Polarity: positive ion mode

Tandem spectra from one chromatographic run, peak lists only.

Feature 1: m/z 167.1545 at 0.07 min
peaks:
  84.9598: 100
  167.1544: 39
  102.9704: 14
  125.9866: 6
  143.9972: 5
  109.0649: 3
  120.9810: 3
  128.0195: 3
  120.0810: 2
  126.0553: 2
  139.9825: 2
  89.0598: 2
  56.9654: 2
  124.1125: 2
  125.0712: 1
  151.0967: 1
  121.0843: 1
  126.9726: 1

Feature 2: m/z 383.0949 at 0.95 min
peaks:
  383.0948: 100
  185.0427: 21
  90.9767: 8
  224.9076: 8
  91.8882: 8
  236.8823: 7
  363.8371: 7
  165.8374: 7
  292.0004: 6
  75.9594: 6
  239.9997: 6
  84.0809: 6
  91.0298: 6
  131.9928: 6
  51.0519: 4

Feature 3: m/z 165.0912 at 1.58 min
peaks:
  84.9598: 100
  102.9704: 19
  120.0810: 19
  143.9972: 6
  120.9811: 5
  125.9865: 5
  137.0964: 5
  123.0805: 4
  141.9791: 3
  142.9672: 3
  109.0650: 3
  119.0858: 3
  147.0808: 3
  121.1013: 3
  165.0913: 3
  142.9784: 2
  81.0701: 2
  107.0856: 2

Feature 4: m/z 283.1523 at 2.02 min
peaks:
  283.1517: 100
  89.0598: 18
  133.0864: 12
  253.0866: 7
  84.0808: 6
  267.1575: 6
  105.9953: 5
  131.8796: 5
  206.9037: 5
  72.0811: 5
  231.8354: 5
  69.0520: 5
  57.0705: 5

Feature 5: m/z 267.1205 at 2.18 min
peaks:
  267.1205: 100
  123.0807: 11
  86.0964: 9
  244.8864: 9
  157.0641: 7
  112.1121: 7
  165.0915: 7
  111.0638: 6
  184.1617: 6
  70.0654: 6
  135.0153: 6
  61.8933: 5

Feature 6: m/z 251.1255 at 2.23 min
peaks:
  251.1255: 100
  180.1019: 4
  143.0703: 3
  123.0807: 3
  191.0711: 3
  217.1078: 3
  138.0916: 3
  154.1661: 2
  178.0454: 2
  213.9916: 2
  168.0891: 2
  120.0810: 2
  191.2193: 2
  233.8435: 2
  111.0245: 2
  68.9142: 2
  57.0338: 2

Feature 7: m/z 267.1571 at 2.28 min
peaks:
  267.1568: 100
  109.0648: 6
  73.0286: 6
  91.8878: 6
  123.0806: 6
  181.0491: 6
  185.0883: 5
  99.0441: 5
  133.9487: 4
  242.9268: 4
  175.7866: 4
  177.9553: 4

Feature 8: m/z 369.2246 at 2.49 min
peaks:
  369.2249: 100
  351.2146: 10
  90.9767: 8
  84.0811: 6
  70.0654: 6
  328.7344: 5
  86.0967: 5
  259.2305: 5
  120.9102: 5
  126.8265: 4
  107.0856: 4
  355.2383: 4
  84.9366: 4
  73.9807: 3

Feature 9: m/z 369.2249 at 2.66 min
peaks:
  369.2247: 100
  91.8875: 8
  70.0654: 6
  111.0442: 5
  91.8899: 5
  332.4104: 4
  221.0992: 4
  86.0966: 4
  163.0384: 4
  147.0866: 4
  114.0816: 4
  74.8908: 3
  60.8925: 3

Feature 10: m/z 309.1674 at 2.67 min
peaks:
  309.1674: 100
  125.0964: 10
  291.1573: 8
  123.0809: 8
  109.0649: 7
  99.0441: 7
  95.0491: 6
  116.0709: 5
  93.0699: 5
  70.0654: 5
  99.0804: 5
  85.0648: 5
  241.0415: 4
  105.0700: 4
  119.0858: 4
  109.1012: 4
  247.0267: 4
  149.0963: 4

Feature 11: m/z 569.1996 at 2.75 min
peaks:
  205.0475: 100
  249.1120: 49
  569.1978: 13
  86.0965: 9
  206.0509: 8
  545.6962: 8
  404.2127: 6
  162.8396: 6
  157.0070: 6
  145.1527: 6
  117.1299: 6
  161.9131: 5
  66.0301: 5
  65.9571: 5
  55.9130: 5

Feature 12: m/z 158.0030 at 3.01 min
peaks:
  125.0028: 100
  106.9921: 98
  97.0077: 46
  128.9510: 38
  113.9639: 27
  55.9349: 23
  78.9972: 18
  135.9458: 15
  131.9746: 13
  146.9616: 11
  90.9477: 10
  107.9507: 8
  72.9374: 8
  90.9767: 7
  88.9685: 7
  125.9614: 6
  153.9560: 5
  112.1123: 4

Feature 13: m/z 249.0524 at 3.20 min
peaks:
  124.0873: 100
  131.0856: 85
  249.0529: 79
  90.9766: 77
  145.1010: 75
  95.0857: 73
  133.1014: 71
  59.0496: 71
  206.8413: 70
  227.1476: 69
  81.0700: 68
  163.1113: 63
  97.0649: 63
  215.7836: 58
  123.0805: 56
  64.0839: 52
  110.1042: 48
  86.0967: 45

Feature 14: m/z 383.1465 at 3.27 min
peaks:
  383.1468: 100
  99.0443: 10
  123.0418: 8
  101.0599: 7
  168.1366: 5
  267.0822: 5
  84.0809: 5
  53.9184: 5
  356.0866: 5
  59.0496: 5
  66.0614: 4
  73.0346: 4
  53.0182: 4

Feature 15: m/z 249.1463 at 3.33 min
peaks:
  249.1463: 100
  99.0441: 11
  124.0873: 10
  125.0906: 10
  145.1019: 8
  85.0647: 8
  59.0496: 8
  93.0701: 7
  107.0856: 7
  91.8887: 7
  123.0808: 7
  95.0856: 5
  228.9376: 5
  136.0470: 5
  81.9941: 5
  119.0857: 5
  90.9768: 5
  113.0597: 4

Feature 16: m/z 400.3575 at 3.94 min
peaks:
  400.3573: 100
  128.9537: 2
  318.3675: 1
  154.9702: 1
  55.0548: 1
  228.2499: 1
  99.0440: 1
  71.0858: 1
  123.0416: 1
  90.9767: 1
  59.9355: 1
  70.8874: 1
  62.9771: 1
  57.9263: 1

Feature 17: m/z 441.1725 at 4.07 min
peaks:
  252.1383: 100
  253.1418: 17
  196.1126: 10
  90.9767: 6
  91.0542: 4
  375.2121: 3
  158.9639: 2
  117.0702: 2
  58.0292: 2
  195.1176: 1
  429.9358: 1
  224.1071: 1
  197.1155: 1

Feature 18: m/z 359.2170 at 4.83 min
peaks:
  359.2170: 100
  189.1127: 16
  137.0966: 12
  163.0755: 12
  71.0860: 12
  99.0807: 12
  95.0857: 11
  125.0964: 10
  90.9768: 9
  97.0650: 8
  179.2285: 7
  123.0809: 7
  248.9892: 7
  81.0702: 7
  155.1072: 6
  141.0921: 6
  76.9468: 6
  78.9296: 5

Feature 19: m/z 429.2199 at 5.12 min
peaks:
  361.2325: 100
  90.9767: 65
  158.9641: 46
  226.9516: 36
  362.2361: 22
  80.9478: 3
  336.1882: 3
  267.9352: 3
  388.0061: 3
  309.1165: 3
  162.9643: 2
  167.1448: 2
  109.1014: 2
  270.9666: 2
  100.9763: 2
  59.9973: 2
  151.0691: 2
  87.0636: 2

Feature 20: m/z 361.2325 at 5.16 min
peaks:
  90.9767: 100
  361.2328: 71
  158.9641: 51
  226.9515: 15
  86.0966: 6
  189.1124: 6
  95.0856: 4
  80.9481: 4
  316.1904: 3
  355.7056: 3
  111.0806: 3
  216.2137: 3
  259.0691: 3
  191.9385: 3
  135.0444: 3
  91.8891: 3
  164.9211: 2
  113.0598: 2

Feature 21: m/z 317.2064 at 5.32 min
peaks:
  317.2066: 100
  81.0701: 10
  113.0600: 8
  90.9767: 6
  91.8886: 6
  99.0440: 6
  101.0597: 6
  296.0309: 5
  147.1171: 5
  149.0598: 5
  82.0530: 4
  109.1014: 4
  113.0375: 4
  116.9536: 4

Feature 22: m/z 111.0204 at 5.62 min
peaks:
  87.0041: 100
  88.0043: 49
  97.0096: 22
  89.0020: 21
  77.9990: 14
  98.0074: 10
  96.0094: 8
  72.9374: 4
  90.9478: 3
  56.9652: 2
  60.0448: 2
  70.0654: 1
  83.0605: 1
  69.0451: 1
  105.0035: 1
  55.0547: 1
  79.0182: 1

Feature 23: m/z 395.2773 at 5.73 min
peaks:
  395.2770: 100
  91.8881: 12
  71.0857: 8
  81.0338: 8
  269.2936: 8
  352.6643: 7
  193.8758: 7
  57.0703: 7
  82.8860: 6
  78.9622: 6
  79.0725: 6
  53.9188: 5
  71.9625: 5

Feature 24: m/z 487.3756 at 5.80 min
peaks:
  487.3759: 100
  421.2678: 22
  90.9766: 12
  91.8899: 9
  91.8872: 9
  121.1014: 6
  109.0007: 5
  222.7407: 4
  56.9080: 3

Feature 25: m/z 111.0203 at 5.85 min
peaks:
  87.0041: 100
  88.0043: 70
  89.0020: 33
  97.0096: 32
  98.0073: 14
  77.9989: 14
  96.0093: 10
  72.9373: 4
  90.9477: 3
  78.9991: 2
  56.9653: 2
  60.0448: 2
  70.0655: 2
  83.0603: 1
  91.8890: 1
  79.0180: 1
  105.0032: 1
  93.0040: 1

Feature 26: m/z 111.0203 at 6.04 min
peaks:
  87.0041: 100
  88.0043: 98
  89.0020: 48
  97.0096: 45
  98.0073: 15
  77.9989: 14
  96.0093: 10
  72.9373: 4
  90.9477: 3
  83.0605: 2
  98.9614: 2
  70.0654: 2
  106.0149: 2
  57.9352: 2
  78.9993: 1
  90.0007: 1
  94.0650: 1
  79.9966: 1

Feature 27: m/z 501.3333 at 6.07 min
peaks:
  215.0452: 100
  445.1974: 53
  133.0862: 45
  277.2183: 44
  89.0598: 40
  335.2943: 34
  343.8679: 31
  119.1143: 30

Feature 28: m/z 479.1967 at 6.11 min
peaks:
  165.0911: 100
  343.2220: 99
  344.2253: 20
  219.0054: 19
  137.0002: 18
  205.1225: 4
  191.0109: 4
  81.0700: 4
  95.0856: 3
  89.0597: 3
  349.1422: 2
  166.0946: 2
  109.1012: 2
  275.0682: 2
  237.0155: 2
  91.8887: 2
  111.1169: 2
  103.0391: 2

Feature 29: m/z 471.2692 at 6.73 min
peaks:
  403.2821: 100
  90.9767: 51
  404.2852: 30
  325.2110: 9
  125.0212: 7
  200.9530: 4
  109.1015: 3
  123.0418: 3
  405.2883: 3
  95.0856: 3
  300.2880: 2
  406.3639: 2
  69.0703: 2
  407.2282: 2
  57.0703: 2
  455.2617: 2
  121.1017: 2
  247.0384: 2

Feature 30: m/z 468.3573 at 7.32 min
peaks:
  468.3574: 100
  186.0656: 20
  305.2818: 15
  90.9766: 6
  52.0393: 4
  306.2841: 3
  89.0598: 3
  306.8217: 3
  289.8587: 3
  274.7917: 2
  298.1349: 2
  96.9876: 2
  69.0528: 2
